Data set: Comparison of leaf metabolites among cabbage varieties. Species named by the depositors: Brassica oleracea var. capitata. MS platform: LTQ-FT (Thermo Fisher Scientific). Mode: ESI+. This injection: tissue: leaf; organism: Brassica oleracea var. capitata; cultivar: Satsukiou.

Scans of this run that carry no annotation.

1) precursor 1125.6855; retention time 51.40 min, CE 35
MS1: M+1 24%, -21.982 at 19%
peak_list = [(864.480, 2), (995.678, 5), (996.699, 6), (1038.173, 2), (1039.712, 2), (1066.585, 100), (1067.618, 91), (1096.677, 3), (1097.654, 3), (1106.655, 22), (1107.687, 26)]

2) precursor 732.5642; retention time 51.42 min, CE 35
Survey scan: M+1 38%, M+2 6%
peak_list = [(367.163, 2), (552.503, 9), (570.346, 100), (570.951, 2), (619.411, 3), (620.384, 12), (714.817, 3)]

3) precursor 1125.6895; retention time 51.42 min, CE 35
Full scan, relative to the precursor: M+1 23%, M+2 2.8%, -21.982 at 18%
peak_list = [(995.640, 6), (996.646, 6), (1038.815, 3), (1039.762, 3), (1063.708, 2), (1066.033, 18), (1066.714, 81), (1067.658, 100), (1096.516, 2), (1097.623, 4), (1106.696, 22), (1107.811, 23)]

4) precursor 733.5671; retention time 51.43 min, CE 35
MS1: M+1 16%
peak_list = [(404.985, 2), (412.317, 3), (441.291, 3), (451.147, 4), (451.926, 2), (453.132, 6), (455.174, 2), (472.081, 3), (487.771, 7), (553.455, 16), (570.683, 26), (571.534, 87), (598.998, 2), (599.660, 20), (602.241, 4), (607.458, 5), (619.363, 11), (620.841, 11), (621.547, 100), (622.461, 2), (630.411, 3), (653.379, 5), (677.610, 4), (705.292, 2), (715.528, 6), (716.647, 5)]

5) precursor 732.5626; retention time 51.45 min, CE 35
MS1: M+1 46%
peak_list = [(534.358, 3), (552.503, 9), (570.376, 100), (619.386, 2), (620.460, 14), (714.142, 2)]

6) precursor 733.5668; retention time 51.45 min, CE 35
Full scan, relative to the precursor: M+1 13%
peak_list = [(417.031, 3), (455.005, 3), (483.488, 3), (506.114, 3), (553.480, 12), (570.333, 16), (571.311, 54), (599.193, 12), (602.478, 5), (611.943, 4), (621.404, 100), (622.579, 5), (647.565, 2), (688.597, 3), (701.284, 2), (702.174, 5), (706.626, 2), (715.779, 10)]

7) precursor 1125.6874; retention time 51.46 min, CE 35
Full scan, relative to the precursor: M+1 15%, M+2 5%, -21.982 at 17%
peak_list = [(995.737, 6), (996.604, 5), (1038.728, 3), (1039.666, 3), (1066.637, 100), (1067.666, 79), (1096.707, 3), (1097.810, 4), (1106.703, 23), (1107.724, 23)]

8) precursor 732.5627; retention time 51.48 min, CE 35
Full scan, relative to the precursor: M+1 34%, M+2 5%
peak_list = [(534.343, 3), (552.438, 9), (570.357, 100), (619.698, 3), (620.437, 21), (714.676, 3)]

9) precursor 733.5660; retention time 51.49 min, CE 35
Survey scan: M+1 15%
peak_list = [(343.389, 3), (405.175, 2), (439.381, 2), (451.177, 4), (453.174, 2), (483.246, 3), (521.365, 14), (535.743, 2), (553.392, 5), (570.632, 23), (571.437, 58), (599.425, 10), (602.893, 4), (615.777, 6), (618.827, 3), (621.501, 100), (645.293, 8), (716.397, 2)]

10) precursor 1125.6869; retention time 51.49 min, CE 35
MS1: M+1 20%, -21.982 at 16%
peak_list = [(995.677, 7), (996.649, 2), (1038.698, 4), (1066.644, 100), (1067.666, 35), (1096.666, 4), (1106.676, 23), (1107.688, 9)]

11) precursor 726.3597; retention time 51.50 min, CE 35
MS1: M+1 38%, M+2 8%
peak_list = [(251.081, 11), (292.233, 13), (328.335, 28), (365.290, 20), (419.349, 13), (425.959, 16), (446.986, 11), (469.378, 40), (481.578, 9), (492.201, 10), (496.849, 23), (497.529, 9), (498.436, 7), (575.566, 11), (582.597, 21), (611.474, 17), (613.406, 100), (614.524, 17), (621.555, 21), (631.213, 5), (646.218, 33), (652.649, 8), (680.474, 9), (690.346, 39), (697.721, 80), (707.608, 40), (708.718, 22), (709.623, 12)]

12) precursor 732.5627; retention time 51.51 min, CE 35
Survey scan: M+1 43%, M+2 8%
peak_list = [(552.484, 12), (570.411, 100), (598.243, 2), (619.231, 2), (620.459, 19), (714.405, 6)]

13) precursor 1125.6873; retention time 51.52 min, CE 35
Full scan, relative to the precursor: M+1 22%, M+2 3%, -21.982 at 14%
peak_list = [(864.571, 2), (995.665, 7), (996.656, 3), (1038.788, 3), (1039.684, 2), (1066.068, 20), (1066.710, 100), (1067.680, 61), (1096.697, 4), (1097.709, 3), (1106.673, 28), (1107.702, 15)]

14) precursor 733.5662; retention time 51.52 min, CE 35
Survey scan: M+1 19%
peak_list = [(407.763, 3), (451.156, 4), (453.283, 2), (465.302, 4), (483.426, 3), (552.832, 2), (570.869, 14), (571.557, 33), (577.264, 3), (599.487, 8), (620.845, 4), (621.534, 100), (645.440, 5), (715.519, 5)]

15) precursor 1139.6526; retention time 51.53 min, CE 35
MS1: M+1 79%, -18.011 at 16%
peak_list = [(1010.556, 5), (1053.604, 3), (1081.621, 100), (1111.699, 3), (1121.598, 40)]

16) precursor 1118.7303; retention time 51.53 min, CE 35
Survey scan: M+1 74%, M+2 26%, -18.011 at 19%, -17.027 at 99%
peak_list = [(398.225, 12), (563.223, 5), (602.348, 12), (694.451, 4), (734.820, 8), (747.713, 12), (809.430, 8), (828.748, 15), (833.576, 16), (864.765, 17), (948.846, 20), (961.453, 5), (962.655, 83), (965.015, 13), (985.431, 5), (987.456, 3), (992.841, 29), (1008.461, 60), (1028.696, 8), (1046.140, 12), (1061.574, 29), (1071.816, 11), (1074.739, 49), (1075.686, 50), (1082.376, 18), (1089.636, 4), (1090.722, 14), (1091.722, 100)]

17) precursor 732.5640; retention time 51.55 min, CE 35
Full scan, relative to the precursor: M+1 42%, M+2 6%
peak_list = [(552.474, 9), (570.343, 100), (598.567, 3), (620.420, 28), (714.517, 4), (715.337, 2)]

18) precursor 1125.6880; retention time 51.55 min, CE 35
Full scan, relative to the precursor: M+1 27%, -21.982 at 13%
peak_list = [(864.579, 2), (995.654, 7), (996.748, 4), (1038.836, 3), (1065.958, 10), (1066.719, 100), (1067.676, 56), (1096.667, 4), (1097.740, 2), (1106.671, 26), (1107.809, 15)]

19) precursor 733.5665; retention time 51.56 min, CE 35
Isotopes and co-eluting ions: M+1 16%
peak_list = [(413.485, 3), (453.505, 4), (465.562, 2), (473.331, 3), (483.469, 3), (504.474, 2), (505.893, 3), (521.258, 6), (570.527, 13), (571.453, 47), (576.348, 3), (599.522, 6), (621.445, 100), (630.654, 3), (635.429, 4), (715.588, 7), (716.606, 6)]

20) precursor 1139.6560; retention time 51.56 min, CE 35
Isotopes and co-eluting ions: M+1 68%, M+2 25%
peak_list = [(1010.620, 4), (1053.723, 3), (1081.610, 100), (1111.601, 3), (1121.663, 41)]

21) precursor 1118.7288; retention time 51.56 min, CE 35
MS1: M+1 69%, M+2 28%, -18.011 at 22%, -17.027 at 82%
peak_list = [(636.404, 14), (673.877, 14), (730.691, 22), (760.622, 16), (779.580, 18), (781.554, 12), (783.529, 17), (809.319, 40), (815.763, 36), (816.391, 39), (828.703, 26), (833.358, 15), (836.388, 21), (845.102, 18), (895.062, 20), (899.923, 22), (907.836, 24), (912.438, 14), (962.807, 100), (1006.493, 18), (1007.822, 26), (1008.813, 17), (1023.412, 25), (1050.789, 26), (1075.756, 29), (1089.539, 31), (1090.821, 30), (1091.856, 29)]

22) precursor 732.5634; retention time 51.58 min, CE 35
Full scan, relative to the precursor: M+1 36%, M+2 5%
peak_list = [(453.438, 3), (552.572, 15), (570.415, 100), (602.632, 2), (620.551, 31), (650.361, 2), (714.861, 5)]

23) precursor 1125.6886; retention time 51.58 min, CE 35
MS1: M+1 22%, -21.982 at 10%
peak_list = [(864.528, 2), (995.683, 7), (996.684, 4), (1038.633, 3), (1039.774, 3), (1066.632, 100), (1067.659, 74), (1096.726, 3), (1097.778, 3), (1106.670, 23), (1107.704, 21)]

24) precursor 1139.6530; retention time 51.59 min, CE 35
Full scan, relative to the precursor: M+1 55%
peak_list = [(1010.518, 5), (1053.593, 3), (1081.635, 100), (1111.638, 3), (1121.666, 40)]

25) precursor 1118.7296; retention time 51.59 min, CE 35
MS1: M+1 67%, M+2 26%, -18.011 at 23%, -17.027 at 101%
peak_list = [(588.707, 9), (651.490, 7), (692.658, 26), (724.205, 22), (745.461, 29), (762.183, 12), (765.775, 8), (779.276, 16), (788.628, 13), (799.458, 28), (833.649, 32), (835.607, 17), (877.611, 26), (910.212, 60), (912.709, 12), (931.715, 26), (942.466, 21), (948.426, 28), (960.406, 45), (962.849, 34), (992.659, 28), (1007.732, 9), (1008.607, 100), (1021.474, 15), (1045.394, 19), (1075.777, 26), (1091.668, 44), (1101.882, 7)]

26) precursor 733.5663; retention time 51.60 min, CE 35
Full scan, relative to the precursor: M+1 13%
peak_list = [(411.083, 2), (451.233, 4), (453.139, 5), (507.246, 2), (521.320, 3), (522.319, 3), (553.574, 4), (571.460, 37), (599.384, 5), (613.360, 4), (620.816, 5), (621.429, 100), (635.685, 3), (645.270, 5), (664.354, 3), (670.194, 3), (715.640, 5), (716.782, 3)]

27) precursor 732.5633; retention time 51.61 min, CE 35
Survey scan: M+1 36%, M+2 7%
peak_list = [(320.387, 3), (342.257, 2), (406.390, 2), (453.407, 4), (521.279, 4), (547.275, 2), (552.542, 11), (570.361, 100), (591.646, 2), (598.466, 6), (619.734, 9), (620.520, 52), (714.742, 7)]

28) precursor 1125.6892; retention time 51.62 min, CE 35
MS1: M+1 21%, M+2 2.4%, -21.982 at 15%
peak_list = [(949.653, 2), (994.948, 3), (995.658, 7), (996.586, 7), (1038.729, 3), (1039.582, 4), (1065.985, 15), (1066.681, 93), (1067.665, 100), (1096.502, 4), (1097.552, 4), (1106.605, 24), (1107.704, 26)]

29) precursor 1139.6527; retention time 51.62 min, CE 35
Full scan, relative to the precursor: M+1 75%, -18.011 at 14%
peak_list = [(1010.727, 5), (1053.600, 3), (1081.620, 100), (1111.786, 2), (1121.639, 42)]

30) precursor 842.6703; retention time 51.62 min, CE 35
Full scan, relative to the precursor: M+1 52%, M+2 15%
peak_list = [(519.369, 3), (531.329, 3), (598.665, 3), (599.478, 5), (646.141, 6), (662.584, 8), (680.493, 100), (711.791, 3), (742.960, 2), (777.464, 3), (796.439, 4), (823.941, 4), (824.735, 5), (833.725, 3)]

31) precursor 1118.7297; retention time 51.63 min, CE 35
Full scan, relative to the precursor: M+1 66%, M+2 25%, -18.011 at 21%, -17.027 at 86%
peak_list = [(496.768, 25), (523.277, 16), (541.238, 23), (602.117, 4), (652.321, 26), (654.367, 55), (668.349, 4), (687.760, 5), (722.584, 21), (733.688, 10), (755.934, 18), (781.899, 7), (799.199, 18), (826.704, 6), (867.500, 17), (873.997, 9), (877.018, 8), (895.328, 21), (930.752, 14), (948.470, 10), (1007.441, 8), (1008.732, 75), (1060.720, 41), (1074.796, 31), (1075.562, 28), (1090.276, 33), (1091.685, 100), (1099.602, 24)]

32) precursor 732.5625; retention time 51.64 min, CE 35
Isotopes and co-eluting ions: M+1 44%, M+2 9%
peak_list = [(409.274, 2), (503.394, 3), (552.626, 10), (570.470, 100), (575.596, 2), (602.502, 2), (611.089, 3), (620.419, 68), (709.525, 4), (714.504, 4), (715.530, 4)]

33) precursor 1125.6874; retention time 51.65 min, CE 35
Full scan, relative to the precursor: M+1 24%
peak_list = [(995.160, 3), (995.762, 5), (996.705, 5), (1038.735, 3), (1039.690, 3), (1066.045, 17), (1066.741, 100), (1067.714, 66), (1096.748, 4), (1097.767, 3), (1106.686, 26), (1107.816, 18)]

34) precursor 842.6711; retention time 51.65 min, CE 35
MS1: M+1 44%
peak_list = [(518.967, 4), (586.775, 3), (599.393, 6), (615.351, 3), (616.586, 2), (644.355, 3), (662.667, 9), (680.473, 100), (710.293, 4), (724.531, 2), (773.605, 2), (777.259, 2), (809.913, 5), (810.997, 2), (824.155, 9), (824.796, 12), (825.482, 4), (827.055, 3)]

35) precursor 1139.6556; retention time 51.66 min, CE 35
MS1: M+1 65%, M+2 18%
peak_list = [(1010.636, 5), (1053.574, 3), (1081.057, 9), (1081.675, 100), (1111.642, 3), (1121.583, 38)]

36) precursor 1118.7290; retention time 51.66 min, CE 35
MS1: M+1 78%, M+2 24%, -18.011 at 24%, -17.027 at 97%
peak_list = [(602.426, 70), (605.531, 32), (661.506, 64), (686.360, 13), (736.266, 18), (763.492, 26), (764.622, 21), (768.397, 23), (809.666, 22), (865.356, 14), (898.911, 25), (931.542, 19), (948.676, 13), (973.390, 13), (985.622, 16), (987.835, 16), (1000.588, 49), (1005.097, 19), (1005.703, 16), (1007.499, 38), (1009.016, 13), (1050.557, 21), (1060.465, 47), (1075.280, 100), (1075.942, 16), (1088.552, 16), (1089.570, 53), (1091.623, 59)]

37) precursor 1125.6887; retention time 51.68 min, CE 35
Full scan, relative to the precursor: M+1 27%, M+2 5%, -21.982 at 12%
peak_list = [(864.554, 2), (995.717, 5), (996.707, 5), (1038.793, 3), (1039.773, 2), (1066.655, 100), (1067.644, 84), (1096.668, 3), (1097.724, 3), (1106.711, 23), (1107.711, 20)]

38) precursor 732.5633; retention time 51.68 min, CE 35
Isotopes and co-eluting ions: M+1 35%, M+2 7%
peak_list = [(292.334, 2), (410.332, 4), (451.185, 5), (475.563, 4), (507.258, 6), (547.254, 3), (552.523, 8), (560.386, 2), (570.358, 100), (598.537, 8), (603.355, 3), (604.595, 3), (619.213, 6), (620.456, 94), (687.026, 2), (687.673, 2), (714.293, 7)]

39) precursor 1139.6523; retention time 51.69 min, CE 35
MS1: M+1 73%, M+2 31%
peak_list = [(1010.578, 4), (1053.587, 3), (1081.585, 100), (1111.824, 2), (1121.594, 40)]

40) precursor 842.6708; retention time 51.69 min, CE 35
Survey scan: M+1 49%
peak_list = [(470.254, 3), (599.667, 2), (662.485, 11), (680.480, 100), (696.003, 3), (752.103, 3), (768.343, 3), (810.580, 4), (824.380, 14)]

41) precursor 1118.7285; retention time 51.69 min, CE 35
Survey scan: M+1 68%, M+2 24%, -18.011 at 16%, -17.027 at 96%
peak_list = [(586.378, 24), (588.383, 18), (654.575, 11), (736.428, 24), (749.620, 21), (762.502, 12), (767.415, 10), (781.156, 15), (788.780, 19), (833.243, 15), (834.217, 13), (876.491, 37), (893.271, 19), (895.641, 34), (932.717, 14), (948.742, 14), (985.560, 32), (987.435, 13), (1006.617, 28), (1008.011, 36), (1008.790, 63), (1021.703, 19), (1033.694, 15), (1056.579, 17), (1073.497, 11), (1089.842, 21), (1090.514, 11), (1091.684, 100)]

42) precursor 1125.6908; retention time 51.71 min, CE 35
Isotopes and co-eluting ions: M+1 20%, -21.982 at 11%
peak_list = [(864.586, 2), (995.596, 7), (996.698, 6), (1038.675, 4), (1039.738, 3), (1066.609, 100), (1067.673, 80), (1096.655, 4), (1097.720, 2), (1106.662, 22), (1107.684, 21)]

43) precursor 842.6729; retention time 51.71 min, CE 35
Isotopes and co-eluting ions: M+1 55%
peak_list = [(598.617, 3), (599.463, 3), (662.347, 9), (680.413, 100), (711.506, 2), (712.518, 3), (796.423, 2), (806.651, 4), (811.175, 2), (824.028, 2), (824.747, 7)]

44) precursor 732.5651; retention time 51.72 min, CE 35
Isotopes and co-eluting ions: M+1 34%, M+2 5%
peak_list = [(283.265, 4), (297.223, 3), (428.416, 3), (434.243, 3), (440.254, 8), (452.259, 11), (471.356, 3), (521.265, 16), (535.325, 9), (547.446, 5), (551.669, 2), (552.641, 10), (570.406, 85), (571.555, 3), (575.653, 3), (576.653, 3), (598.319, 17), (611.175, 5), (614.428, 4), (619.573, 4), (620.399, 100), (626.605, 3), (631.418, 3), (650.788, 6), (675.928, 10), (683.373, 2), (701.565, 4), (718.033, 2)]

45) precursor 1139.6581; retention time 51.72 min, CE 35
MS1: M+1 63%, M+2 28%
peak_list = [(1010.705, 4), (1053.594, 3), (1081.621, 100), (1111.645, 2), (1121.657, 38)]

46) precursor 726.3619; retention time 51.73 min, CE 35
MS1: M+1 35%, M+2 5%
peak_list = [(283.085, 9), (289.252, 7), (367.364, 4), (419.360, 5), (420.702, 10), (429.500, 7), (455.454, 10), (467.185, 7), (474.241, 19), (482.545, 11), (495.762, 5), (499.481, 16), (504.544, 4), (560.833, 4), (596.583, 19), (597.384, 7), (613.463, 67), (614.597, 14), (627.581, 25), (628.729, 17), (633.396, 5), (646.437, 12), (689.397, 5), (693.644, 14), (698.113, 15), (707.321, 100), (707.967, 5), (708.914, 6)]

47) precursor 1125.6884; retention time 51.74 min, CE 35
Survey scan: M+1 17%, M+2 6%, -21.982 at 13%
peak_list = [(995.664, 5), (996.677, 4), (1038.771, 3), (1039.630, 2), (1066.635, 100), (1067.648, 65), (1096.732, 4), (1097.707, 2), (1106.735, 22), (1107.733, 17)]

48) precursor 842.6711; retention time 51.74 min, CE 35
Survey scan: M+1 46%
peak_list = [(598.305, 2), (599.488, 2), (625.612, 2), (662.641, 5), (680.564, 100), (823.832, 4), (824.570, 9), (827.506, 3)]

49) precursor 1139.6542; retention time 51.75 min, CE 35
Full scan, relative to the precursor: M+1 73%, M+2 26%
peak_list = [(1010.566, 4), (1053.553, 3), (1081.655, 100), (1111.824, 3), (1121.089, 3), (1121.690, 34)]

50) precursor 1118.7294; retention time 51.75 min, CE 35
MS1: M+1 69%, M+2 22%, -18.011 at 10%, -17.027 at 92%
peak_list = [(366.423, 29), (448.539, 10), (580.791, 6), (599.313, 14), (624.870, 8), (631.596, 15), (654.569, 15), (668.650, 9), (693.731, 10), (722.880, 25), (744.833, 27), (799.486, 5), (858.316, 6), (862.573, 11), (865.542, 15), (877.198, 43), (947.769, 7), (959.744, 9), (962.541, 14), (981.060, 12), (987.662, 21), (1008.941, 13), (1023.541, 27), (1074.676, 9), (1075.534, 25), (1089.657, 19), (1090.647, 44), (1091.699, 100)]

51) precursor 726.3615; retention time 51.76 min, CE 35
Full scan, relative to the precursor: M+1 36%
peak_list = [(351.121, 5), (371.293, 3), (395.259, 10), (445.433, 4), (461.080, 5), (469.363, 22), (487.513, 5), (498.140, 5), (513.656, 13), (595.178, 10), (609.417, 9), (612.017, 12), (613.477, 100), (614.573, 12), (632.580, 11), (633.211, 5), (636.107, 4), (654.461, 14), (665.364, 4), (676.633, 17), (683.037, 6), (690.412, 4), (698.546, 35), (707.130, 28), (707.762, 28), (708.585, 9), (709.738, 5)]
